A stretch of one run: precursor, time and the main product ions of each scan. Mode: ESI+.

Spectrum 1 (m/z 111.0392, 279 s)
Peak m/z: 111.037 105.013 100.031 97.034 88.004 87.003 77.998
I: 0.56 0.55 0.45 0.59 0.52 1.00 0.38

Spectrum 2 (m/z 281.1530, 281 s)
Peak m/z: 281.157 264.135 261.907 247.058 234.142 221.088 216.141 211.094 199.143 157.081 149.018 130.080 117.075 115.053
I: 1.00 0.40 0.41 0.54 0.46 0.42 0.50 0.56 0.47 0.50 0.45 0.51 0.44 0.43

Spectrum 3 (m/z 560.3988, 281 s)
Peak m/z: 560.396 543.383 505.354 421.250 397.137 317.241 305.094 267.158 245.065 231.173 227.171 215.070 183.130 173.097
I: 0.86 1.00 0.30 0.29 0.28 0.29 0.29 0.26 0.24 0.26 0.27 0.27 0.25 0.26

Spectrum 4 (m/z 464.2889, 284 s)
Peak m/z: 462.200 458.149 399.358 399.314 345.027 338.007 315.123 231.089 188.773 187.100 177.008 169.084 140.071 97.067
I: 0.84 0.74 0.75 0.74 0.81 0.78 0.76 0.91 0.93 0.75 0.79 0.91 1.00 0.79

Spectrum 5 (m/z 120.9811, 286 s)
Peak m/z: 88.020 84.968
I: 0.96 1.00

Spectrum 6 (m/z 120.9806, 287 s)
Peak m/z: 116.840 111.040 104.112 102.973 99.101
I: 0.06 0.79 0.13 1.00 0.42

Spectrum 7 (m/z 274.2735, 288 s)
Peak m/z: 274.271 258.239 257.244 256.266 255.229 255.109 241.141 239.062 212.121 185.112 139.082 102.066 99.081 95.047
I: 1.00 0.21 0.21 0.18 0.20 0.18 0.24 0.18 0.21 0.18 0.19 0.23 0.30 0.23

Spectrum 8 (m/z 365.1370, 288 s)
Peak m/z: 365.140 363.259 363.176 350.064 331.210 329.234 311.134 203.107 173.123 170.128 167.077 167.059 158.965 121.096
I: 1.00 0.37 0.34 0.36 0.36 0.38 0.45 0.35 0.38 0.34 0.32 0.57 0.37 0.41

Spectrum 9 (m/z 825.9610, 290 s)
Peak m/z: 825.962 812.477 733.581 695.956 693.961 531.065 365.016 299.918 263.901 261.910 226.949 191.960 140.070 80.945
I: 1.00 0.36 0.38 0.38 0.34 0.37 0.33 0.35 0.33 0.33 0.34 0.38 0.32 0.40

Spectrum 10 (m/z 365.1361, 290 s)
Peak m/z: 363.252 363.176 332.242 326.204 325.203 322.274 320.916 308.929 286.093 249.074 205.121 197.120 175.122 113.131
I: 0.93 0.57 0.54 0.71 0.85 0.75 0.43 0.56 0.59 1.00 0.59 0.63 0.96 0.91

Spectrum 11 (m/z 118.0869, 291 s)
Peak m/z: 118.122 118.086 116.965
I: 0.20 1.00 0.15

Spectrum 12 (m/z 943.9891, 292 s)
Peak m/z: 943.991 890.370 827.436 785.038 750.874 668.269 657.383 609.275 567.299 505.184 443.130 310.136 151.041 140.085
I: 1.00 0.10 0.11 0.10 0.20 0.11 0.10 0.14 0.15 0.10 0.12 0.10 0.14 0.10

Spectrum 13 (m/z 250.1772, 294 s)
Peak m/z: 224.090 181.163 177.124 177.098 137.071 114.089
I: 1.00 0.54 0.64 0.75 0.48 0.80

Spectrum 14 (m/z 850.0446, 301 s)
Peak m/z: 825.985 808.001 807.182 572.820 499.330 424.749 421.225 347.158 335.210 329.022 239.169 225.111 153.110 90.973
I: 0.32 1.00 0.27 0.25 0.24 0.33 0.24 0.29 0.34 0.26 0.40 0.27 0.23 0.24

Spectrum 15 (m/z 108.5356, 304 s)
Peak m/z: 98.514 87.003
I: 0.49 1.00

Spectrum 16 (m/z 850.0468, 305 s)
Peak m/z: 847.473 807.995 805.178 678.752 675.974 648.008 526.033 463.166 328.971 317.949 274.970 258.127 256.969 235.125
I: 0.34 1.00 0.35 0.31 0.46 0.41 0.32 0.35 0.39 0.40 0.35 0.31 0.46 0.31

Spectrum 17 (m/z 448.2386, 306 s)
Peak m/z: 413.193 407.190 382.295 359.699 299.134 297.137 287.228 229.104 228.116 188.124 134.066 133.099 133.068 125.033
I: 0.49 0.45 0.42 0.45 0.60 1.00 0.39 0.45 0.38 0.55 0.42 0.38 0.67 0.50

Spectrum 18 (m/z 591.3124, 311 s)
Peak m/z: 589.188 576.303 572.311 571.320 517.162 401.227 377.159 291.193 263.118 245.135 227.122 224.902 169.085 125.095
I: 0.46 0.38 0.35 0.47 0.55 0.45 0.50 0.35 0.38 0.62 0.34 0.35 0.35 1.00

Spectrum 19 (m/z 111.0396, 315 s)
Peak m/z: 101.032 99.015 88.028 87.003 79.017
I: 0.36 0.85 0.74 0.35 1.00

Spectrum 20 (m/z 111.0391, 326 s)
Peak m/z: 100.081 100.033 96.009 78.000
I: 0.07 1.00 0.34 0.55

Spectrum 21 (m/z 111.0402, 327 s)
Peak m/z: 109.016 105.989 97.010 96.008 91.024 88.024 79.016
I: 0.38 0.17 0.52 0.43 0.36 1.00 0.38

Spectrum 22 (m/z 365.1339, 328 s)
Peak m/z: 363.138 345.201 339.159 319.148 311.253 302.143 283.035 273.002 218.867 177.128 167.141 149.139 146.055 80.949
I: 0.40 0.67 0.60 0.51 0.67 0.72 0.74 0.67 0.54 0.74 0.82 0.61 0.88 1.00

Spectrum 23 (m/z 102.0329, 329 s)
Peak m/z: 97.028 88.023 84.959 79.014
I: 0.58 0.99 0.50 1.00

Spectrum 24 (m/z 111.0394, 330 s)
Peak m/z: 99.014 97.032 88.023 87.005 79.017 74.973
I: 0.93 0.77 0.92 0.78 1.00 0.59

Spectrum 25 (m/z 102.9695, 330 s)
Peak m/z: 97.028 91.975 88.020 79.016
I: 0.45 0.22 1.00 0.45

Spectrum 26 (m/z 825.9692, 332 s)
Peak m/z: 825.965 806.419 767.337 739.083 722.916 702.917 677.980 667.868 539.117 459.205 337.897 337.097 265.901 247.889
I: 1.00 0.33 0.32 0.31 0.36 0.34 0.31 0.39 0.37 0.32 0.36 0.34 0.30 0.32

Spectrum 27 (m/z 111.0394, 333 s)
Peak m/z: 111.037 99.008 88.024 87.079
I: 0.56 1.00 0.95 0.26

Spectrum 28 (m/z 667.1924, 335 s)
Peak m/z: 415.715 370.200 359.258 355.965 355.174 353.080 349.841 339.104 330.939 206.124 177.169 161.055 159.972 135.116
I: 0.22 0.19 0.16 0.18 0.21 1.00 0.16 0.18 0.20 0.16 0.19 0.23 0.21 0.18

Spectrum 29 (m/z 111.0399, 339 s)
Peak m/z: 108.016 106.118 99.016 96.009 88.022 87.002
I: 0.79 0.81 1.00 0.70 0.90 0.84

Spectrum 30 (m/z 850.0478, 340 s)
Peak m/z: 807.990 710.225 661.166 637.269 561.345 543.344 535.367 319.937 311.125 306.109 272.060 182.968 175.988 157.091
I: 1.00 0.45 0.47 0.47 0.50 0.51 0.47 0.43 0.69 0.44 0.46 0.48 0.51 0.54

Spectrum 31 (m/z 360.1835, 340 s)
Peak m/z: 341.133 339.232 327.250 323.274 323.206 321.144 295.193 254.934 253.074 211.077 190.948 181.158 163.076 158.968
I: 1.00 0.27 0.28 0.24 0.55 0.27 0.28 0.28 0.38 0.57 0.31 0.31 1.00 0.46

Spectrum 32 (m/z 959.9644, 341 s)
Peak m/z: 959.967 957.996 805.737 775.299 651.484 647.098 607.084 552.721 499.144 496.071 419.179 417.366 416.303 405.155
I: 1.00 0.68 0.47 0.46 0.50 0.52 0.46 0.47 0.46 0.49 0.55 0.52 0.46 0.51

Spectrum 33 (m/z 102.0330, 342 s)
Peak m/z: 100.037 97.027 88.022 79.020
I: 0.32 1.00 0.72 0.56

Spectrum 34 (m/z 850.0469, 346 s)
Peak m/z: 850.043 822.096 808.004 754.932 601.069 583.124 518.347 471.961 453.201 439.397 431.169 427.935 308.157 266.112
I: 0.25 0.27 1.00 0.30 0.29 0.30 0.34 0.26 0.41 0.26 0.28 0.25 0.27 0.28

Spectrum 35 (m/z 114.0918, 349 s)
Peak m/z: 114.561 114.091 114.068
I: 0.06 1.00 0.23

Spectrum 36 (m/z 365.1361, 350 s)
Peak m/z: 365.139 363.282 356.363 348.314 318.290 311.247 299.199 139.112 135.178 100.047 82.026
I: 1.00 0.29 0.13 0.30 0.04 0.27 0.36 0.30 0.33 0.43 0.41

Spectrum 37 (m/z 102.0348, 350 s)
Peak m/z: 100.035 97.029 88.020
I: 0.34 1.00 1.00

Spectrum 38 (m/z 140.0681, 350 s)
Peak m/z: 140.065 123.040 102.970 84.960 82.026
I: 0.59 0.38 0.98 0.99 1.00

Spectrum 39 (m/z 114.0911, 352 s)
Peak m/z: 114.093 103.016 102.502 82.534
I: 1.00 0.25 0.29 0.36

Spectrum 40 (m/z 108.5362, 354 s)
Peak m/z: 99.529 98.513 90.532
I: 0.53 1.00 0.51

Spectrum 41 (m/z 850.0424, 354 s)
Peak m/z: 850.050 807.998 779.240 764.664 722.928 722.447 705.386 704.389 538.190 414.193 345.268 299.927 249.109 203.175
I: 1.00 0.83 0.57 0.50 0.48 0.46 0.54 0.47 0.50 0.52 0.63 0.51 0.56 0.57

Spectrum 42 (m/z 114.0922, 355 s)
Peak m/z: 114.195 114.093 114.057 113.364
I: 0.08 1.00 0.29 0.35

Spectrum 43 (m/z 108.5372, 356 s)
Peak m/z: 98.660 98.528 98.513 90.948 89.340 81.549
I: 0.09 0.32 1.00 0.24 0.09 0.03

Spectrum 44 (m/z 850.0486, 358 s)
Peak m/z: 850.041 848.146 808.008 764.945 764.450 694.002 689.166 602.133 547.146 380.087 341.161 234.964 189.134 129.050
I: 0.77 0.46 1.00 0.43 0.53 0.45 0.66 0.42 0.43 0.47 0.45 0.44 0.63 0.50

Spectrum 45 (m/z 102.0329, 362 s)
Peak m/z: 97.028 97.012 88.119 88.028 87.946 79.015
I: 1.00 0.42 0.12 0.58 0.43 0.53

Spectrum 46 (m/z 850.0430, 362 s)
Peak m/z: 850.040 828.488 808.003 807.374 791.534 677.240 611.008 610.482 543.946 482.981 451.108 234.964 202.134 152.995
I: 0.59 0.36 1.00 0.36 0.37 0.42 0.49 0.64 0.34 0.46 0.34 0.35 0.38 0.50

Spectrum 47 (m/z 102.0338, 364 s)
Peak m/z: 100.031 97.026 91.034 89.025 88.022
I: 0.28 0.25 0.24 0.41 1.00

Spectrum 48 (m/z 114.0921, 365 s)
Peak m/z: 114.091 101.512
I: 1.00 0.29

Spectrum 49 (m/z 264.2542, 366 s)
Peak m/z: 259.077 248.234 247.226 246.926 229.134 222.960 157.074 135.002 134.057 126.093 107.073
I: 0.29 0.22 1.00 0.42 0.35 0.40 0.52 0.29 0.23 0.43 0.75

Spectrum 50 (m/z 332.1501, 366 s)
Peak m/z: 330.335 314.305 313.206 312.197 282.063 262.918 199.166 167.087 159.000 151.092 150.068 149.059 125.093 93.036
I: 0.24 0.27 0.28 0.28 0.24 0.24 0.30 0.39 0.28 0.22 0.30 1.00 0.24 0.33

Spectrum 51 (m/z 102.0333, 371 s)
Peak m/z: 97.030 88.024 79.016
I: 1.00 0.50 0.44

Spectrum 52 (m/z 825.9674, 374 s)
Peak m/z: 825.969 824.106 823.480 810.880 763.032 443.202 417.224 411.139 344.935 302.146 272.109 250.913 196.106 111.081
I: 1.00 0.31 0.28 0.32 0.33 0.29 0.28 0.28 0.30 0.30 0.33 0.33 0.26 0.30

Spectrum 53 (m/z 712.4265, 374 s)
Peak m/z: 633.371 576.795 467.274 455.345 425.282 367.136 366.139 365.133 317.205 310.129 242.876 229.135 221.913 95.091
I: 0.29 0.37 0.36 0.27 0.26 0.29 1.00 0.32 0.26 0.26 0.26 0.45 0.27 0.31

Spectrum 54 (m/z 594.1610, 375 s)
Peak m/z: 594.157 578.140 577.229 577.135 385.092 365.143 327.200 301.183 229.087 193.048 186.926 185.110 177.050 133.065
I: 0.16 0.40 0.19 1.00 0.22 0.28 0.15 0.19 0.15 0.18 0.16 0.18 0.15 0.16

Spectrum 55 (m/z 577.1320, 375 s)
Peak m/z: 577.139 534.856 411.740 388.187 366.141 365.135 342.069 269.046 251.058 199.093 193.045 171.104 151.115 149.018
I: 1.00 0.48 0.47 0.51 0.45 0.43 0.54 0.43 0.54 0.48 0.48 0.53 0.56 0.61

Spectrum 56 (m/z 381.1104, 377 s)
Peak m/z: 366.168 365.153 343.237 323.163 250.088 245.953 243.049 242.749 219.053 192.148 125.033 121.064
I: 0.62 1.00 0.85 0.82 0.86 0.55 0.47 0.61 0.59 0.62 0.80 0.79

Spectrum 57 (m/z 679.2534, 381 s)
Peak m/z: 481.254 421.311 392.055 388.183 366.183 365.136 349.172 337.211 337.113 319.206 308.912 307.094 259.122 159.031
I: 0.21 0.24 0.21 0.21 0.29 1.00 0.22 0.22 0.24 0.24 0.22 0.23 0.22 0.36

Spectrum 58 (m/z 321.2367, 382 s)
Peak m/z: 321.238 305.278 305.209 304.244 303.267 303.225 303.191 281.259 267.060 246.246 186.902 173.091 123.053 107.969
I: 1.00 0.41 0.28 0.35 0.56 0.29 0.38 0.27 0.35 0.32 0.05 0.36 0.48 0.35

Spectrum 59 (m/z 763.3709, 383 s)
Peak m/z: 545.789 537.318 454.230 421.238 405.263 402.096 371.166 361.247 319.013 289.111 209.083 184.062 167.108 140.071
I: 0.47 0.49 0.42 1.00 0.42 0.54 0.57 0.59 0.53 0.55 0.46 0.46 0.45 0.66

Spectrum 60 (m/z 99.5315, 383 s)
Peak m/z: 97.025 88.023 88.004
I: 1.00 0.64 0.51

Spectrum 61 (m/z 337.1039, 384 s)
Peak m/z: 337.104 335.220 319.287 308.265 293.130 261.110 221.227 193.122 183.116 179.039 142.948 122.941 99.091 75.044
I: 1.00 0.14 0.40 0.20 0.21 0.32 0.28 0.12 0.35 0.21 0.13 0.39 0.26 0.17

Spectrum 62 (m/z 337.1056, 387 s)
Peak m/z: 337.101 335.129 321.310 313.213 303.301 303.142 281.025 259.087 208.107 183.964 91.051
I: 1.00 0.35 0.46 0.17 0.36 0.30 0.05 0.56 0.27 0.05 0.30

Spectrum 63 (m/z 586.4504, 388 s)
Peak m/z: 586.454 569.422 415.261 405.764 372.398 361.273 318.925 318.158 309.219 253.182 233.066 213.167 123.082 99.044
I: 1.00 0.59 0.42 0.43 0.41 0.46 0.65 0.42 0.43 0.51 0.46 0.52 0.42 0.50

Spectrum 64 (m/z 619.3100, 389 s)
Peak m/z: 619.308 601.410 598.377 534.764 527.863 507.752 499.361 419.835 371.248 343.226 338.259 279.159 268.189 182.111
I: 1.00 0.24 0.25 0.22 0.26 0.23 0.20 0.24 0.20 0.20 0.27 0.21 0.28 0.20

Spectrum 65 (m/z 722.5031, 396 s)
Peak m/z: 722.499 719.381 703.487 703.397 685.689 669.447 651.413 463.103 453.032 393.240 292.232 261.219 251.174 184.073
I: 1.00 0.41 0.40 0.37 0.35 0.34 0.38 0.53 0.38 0.41 0.63 0.41 0.48 0.41

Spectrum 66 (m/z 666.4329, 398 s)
Peak m/z: 666.425 650.439 646.390 589.202 547.071 529.294 524.348 467.218 392.322 392.188 201.126 184.072 160.120 135.005
I: 0.89 0.51 0.53 0.48 0.50 0.47 0.72 0.50 0.50 0.48 0.46 1.00 0.52 0.61

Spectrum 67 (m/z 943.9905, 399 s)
Peak m/z: 943.982 941.364 869.249 854.333 673.939 614.216 584.694 521.334 457.213 380.230 319.120 315.190 219.062 140.070
I: 1.00 0.16 0.14 0.15 0.15 0.16 0.13 0.14 0.16 0.14 0.15 0.16 0.15 0.14

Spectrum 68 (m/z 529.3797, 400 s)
Peak m/z: 529.384 526.428 521.871 521.373 520.867 512.872 423.325 357.768 307.171 301.280 295.689 165.091 133.087 89.059
I: 0.90 0.45 0.42 0.53 0.67 0.44 0.38 0.41 0.37 0.37 0.37 0.47 0.85 1.00

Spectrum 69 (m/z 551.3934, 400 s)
Peak m/z: 543.402 542.887 518.180 459.273 320.734 313.752 269.094 260.102 254.154 228.110 169.190 133.087 89.059 79.059
I: 0.51 1.00 0.50 0.48 0.43 0.55 0.54 0.42 0.43 0.46 0.43 0.43 0.45 0.47

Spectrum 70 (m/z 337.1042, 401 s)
Peak m/z: 337.104 334.013 321.318 321.293 318.939 296.961 291.244 271.143 270.976 260.108 232.927 164.923 135.002 133.085
I: 1.00 0.31 0.30 0.35 0.21 0.26 0.26 0.33 0.34 0.22 0.21 0.26 0.26 0.29

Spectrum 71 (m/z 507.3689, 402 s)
Peak m/z: 501.340 499.852 327.200 265.173 245.999 243.147 182.133 177.112 133.088 124.083 115.074 102.064 89.059 87.045
I: 0.43 0.39 0.41 0.52 0.37 0.38 0.37 0.65 1.00 0.41 0.45 0.41 0.70 0.41

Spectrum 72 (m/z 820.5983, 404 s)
Peak m/z: 820.600 803.563 608.314 450.531 421.225 354.815 257.245 206.893 179.117 169.191 159.103 133.086 95.088 89.058
I: 1.00 0.11 0.06 0.06 0.06 0.06 0.06 0.06 0.06 0.06 0.06 0.19 0.07 0.11

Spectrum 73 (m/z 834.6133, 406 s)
Peak m/z: 834.610 784.520 765.005 553.427 445.779 421.164 323.085 279.122 239.157 221.129 183.208 180.062 133.087 89.061
I: 1.00 0.24 0.26 0.25 0.24 0.24 0.23 0.25 0.23 0.26 0.23 0.26 0.26 0.26

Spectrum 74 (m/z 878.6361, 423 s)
Peak m/z: 878.638 825.528 716.241 681.942 587.139 547.332 449.287 345.124 337.941 310.952 275.132 246.106 133.085 128.155
I: 1.00 0.44 0.44 0.52 0.64 0.56 0.50 0.44 0.44 0.41 0.47 0.47 0.45 0.62

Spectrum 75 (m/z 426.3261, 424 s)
Peak m/z: 420.292 419.807 392.122 342.775 311.296 248.150 243.155 221.138 199.121 177.107 155.102 133.085 97.061 89.059
I: 0.52 0.34 0.33 0.34 0.31 0.30 0.30 0.38 0.33 0.42 0.32 1.00 0.31 0.51

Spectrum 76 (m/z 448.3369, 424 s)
Peak m/z: 440.306 418.818 370.306 369.297 348.719 311.163 301.232 290.726 254.141 217.189 168.109 153.088 127.145 124.086
I: 0.43 0.37 0.59 1.00 0.37 0.36 0.59 0.42 0.44 0.37 0.47 0.39 0.43 0.44

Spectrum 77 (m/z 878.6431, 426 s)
Peak m/z: 878.642 806.974 620.941 559.082 475.865 461.735 367.257 357.204 332.127 303.950 273.193 250.859 222.142 127.151
I: 1.00 0.40 0.40 0.40 0.40 0.36 0.36 0.40 0.35 0.37 0.50 0.44 0.45 0.40

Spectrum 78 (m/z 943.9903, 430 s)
Peak m/z: 943.988 894.005 811.589 717.438 702.422 663.028 594.426 515.365 487.282 449.135 409.263 281.166 252.904 238.150
I: 1.00 0.18 0.15 0.14 0.21 0.14 0.18 0.17 0.14 0.19 0.14 0.19 0.17 0.14

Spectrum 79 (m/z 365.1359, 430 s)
Peak m/z: 365.135 363.381 363.324 363.252 337.167 315.116 306.217 279.176 279.153 267.132 244.807 172.060
I: 1.00 0.34 0.09 0.31 0.29 0.28 0.36 0.40 0.25 0.32 0.04 0.25

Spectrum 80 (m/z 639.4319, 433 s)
Peak m/z: 637.430 636.391 487.255 458.324 427.195 402.802 327.216 299.231 293.222 267.236 221.144 200.166 125.057 100.115
I: 0.93 0.57 0.52 1.00 0.49 0.51 0.55 0.91 0.48 0.45 0.44 0.44 0.77 0.45

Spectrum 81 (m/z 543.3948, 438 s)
Peak m/z: 535.384 534.880 526.380 349.762 286.278 281.179 276.148 229.147 199.132 183.105 177.112 137.099 133.085 89.059
I: 0.67 1.00 0.42 0.44 0.41 0.51 0.56 0.39 0.54 0.44 0.39 0.42 0.48 0.38

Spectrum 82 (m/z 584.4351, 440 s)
Peak m/z: 584.439 555.314 549.376 539.394 524.421 469.383 399.223 325.878 252.882 226.940 212.098 140.066 134.085 113.129
I: 1.00 0.41 0.35 0.48 0.37 0.34 0.33 0.36 0.38 0.46 0.35 0.39 0.50 0.41

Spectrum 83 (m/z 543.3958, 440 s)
Peak m/z: 541.446 541.402 540.413 534.887 524.398 428.770 221.137 175.127 144.085 134.092 118.090 103.074 101.096 83.086
I: 0.54 0.78 0.79 1.00 0.52 0.52 0.53 0.71 0.56 0.52 0.56 0.67 0.64 0.53

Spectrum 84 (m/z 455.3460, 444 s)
Peak m/z: 349.201 308.224 274.170 221.232 221.141 199.127 177.112 172.123 146.094 145.100 133.089 87.042 85.102 80.956
I: 0.52 0.50 0.48 0.58 1.00 0.54 0.94 0.50 0.52 0.44 0.58 0.46 0.48 0.55

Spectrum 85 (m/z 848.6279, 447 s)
Peak m/z: 848.629 832.585 815.477 811.486 808.003 801.443 706.897 398.306 361.281 355.182 353.262 289.104 106.986 87.046
I: 1.00 0.17 0.20 0.19 0.74 0.19 0.24 0.18 0.20 0.22 0.21 0.22 0.20 0.19

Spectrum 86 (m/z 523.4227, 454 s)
Peak m/z: 523.426 521.380 384.214 340.798 330.296 319.927 286.275 249.146 197.225 178.115 134.092 133.086 115.100 89.062
I: 0.77 0.80 0.50 0.45 0.50 0.57 0.48 0.50 0.50 0.48 0.57 1.00 0.50 0.54

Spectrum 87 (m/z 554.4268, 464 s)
Peak m/z: 554.430 552.254 539.422 537.443 537.014 506.365 462.709 371.229 309.282 270.142 177.111 151.085 119.953 89.059
I: 1.00 0.41 0.44 0.83 0.62 0.43 0.38 0.40 0.43 0.41 0.49 0.47 0.46 0.78

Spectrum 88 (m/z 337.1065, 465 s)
Peak m/z: 337.102 335.217 321.311 299.915 267.096 228.230 224.053 207.921 132.076 109.075 93.857
I: 1.00 0.19 0.18 0.21 0.19 0.03 0.19 0.21 0.31 0.26 0.03

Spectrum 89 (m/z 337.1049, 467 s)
Peak m/z: 337.104 335.286 321.311 303.700 270.855 244.841 222.912 200.023 190.899 172.117 165.094 150.914 149.137 139.117
I: 1.00 0.29 0.32 0.27 0.35 0.33 0.37 0.24 0.32 0.29 0.24 0.26 0.37 0.43

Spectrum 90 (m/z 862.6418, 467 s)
Peak m/z: 862.631 613.172 599.311 462.290 386.223 369.217 363.203 351.881 326.226 321.244 226.952 218.915 176.157 151.107
I: 1.00 0.43 0.43 0.48 0.45 0.43 0.54 0.54 0.49 0.48 0.47 0.53 0.47 0.52

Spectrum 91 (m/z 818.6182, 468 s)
Peak m/z: 818.616 546.909 487.272 257.228 241.055 231.210 228.134 221.162 179.141 178.149 133.083 131.070 117.094 111.121
I: 1.00 0.40 0.29 0.32 0.31 0.36 0.28 0.30 0.39 0.28 0.62 0.37 0.40 0.32

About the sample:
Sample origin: Homo sapiens
Mass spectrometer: maXis
Method: C18 positive ESI, maXis Q-TOF
Clinical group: healthy
Time: week 9
Treatment: personal products resumed
Material: skin swab, Foot
Study: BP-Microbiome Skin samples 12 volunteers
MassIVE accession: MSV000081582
